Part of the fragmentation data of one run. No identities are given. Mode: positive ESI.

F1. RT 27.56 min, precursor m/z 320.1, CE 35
data = [(112.0, 20), (129.0, 60), (129.9, 120), (140.0, 57), (140.9, 32), (147.1, 219), (158.0, 35), (173.1, 51), (188.2, 61), (201.0, 141), (202.9, 21), (218.0, 25), (237.3, 27), (263.2, 78), (271.4, 26), (284.0, 161), (284.8, 27), (302.0, 1000), (302.9, 32), (310.4, 59), (311.4, 82)]

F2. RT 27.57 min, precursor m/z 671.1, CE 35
data = [(511.0, 39), (521.1, 134), (539.1, 1000), (557.2, 41), (635.6, 60), (636.2, 223), (653.0, 521), (654.2, 223)]

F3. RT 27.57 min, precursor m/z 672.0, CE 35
data = [(511.1, 29), (521.1, 141), (522.1, 43), (539.1, 1000), (540.1, 285), (635.1, 34), (636.1, 197), (637.3, 40), (647.4, 25), (653.1, 481), (654.1, 425), (655.1, 68)]

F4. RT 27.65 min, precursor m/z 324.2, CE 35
data = [(212.0, 31), (268.1, 1000)]

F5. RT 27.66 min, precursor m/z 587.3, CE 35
data = [(211.2, 22), (245.2, 278), (287.1, 40), (342.2, 32), (377.2, 1000), (455.3, 506), (474.3, 122), (497.3, 106), (569.0, 58), (578.6, 22)]

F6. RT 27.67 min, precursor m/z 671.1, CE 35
data = [(521.2, 271), (539.1, 1000), (606.6, 27), (618.2, 23), (635.0, 63), (636.0, 241), (638.8, 33), (641.4, 22), (652.6, 72), (653.2, 418), (654.2, 224), (662.3, 22)]

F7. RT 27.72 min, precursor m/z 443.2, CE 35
data = [(281.1, 1000)]

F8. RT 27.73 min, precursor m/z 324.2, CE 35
data = [(212.0, 28), (268.1, 1000)]

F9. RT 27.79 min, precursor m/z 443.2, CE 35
data = [(281.1, 1000)]

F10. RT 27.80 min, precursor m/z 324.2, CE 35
data = [(212.1, 35), (268.1, 1000)]

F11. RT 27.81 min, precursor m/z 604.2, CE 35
data = [(277.0, 36), (295.1, 103), (313.0, 373), (367.0, 46), (367.7, 23), (406.1, 23), (424.2, 65), (442.2, 1000), (475.2, 185), (481.5, 21), (490.2, 22), (529.3, 64), (557.5, 25), (568.2, 22), (572.0, 30), (586.1, 36)]

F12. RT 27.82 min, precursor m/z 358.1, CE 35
data = [(129.1, 159), (168.9, 236), (189.1, 193), (195.9, 171), (244.1, 195), (268.0, 638), (269.3, 332), (270.1, 205), (284.0, 231), (286.2, 156), (297.8, 437), (317.0, 249), (320.6, 195), (329.9, 172), (334.4, 194), (339.8, 623), (340.5, 633), (341.3, 248), (348.7, 169), (349.3, 1000), (350.8, 224), (351.6, 219)]

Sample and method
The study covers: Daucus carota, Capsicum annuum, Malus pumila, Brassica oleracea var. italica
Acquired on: LTQ-FT (Thermo Fisher Scientific)
Sample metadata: tissue: fruit; organism: Capsicum annuum; isolate: KDRI2022_SE62_KP008
Project: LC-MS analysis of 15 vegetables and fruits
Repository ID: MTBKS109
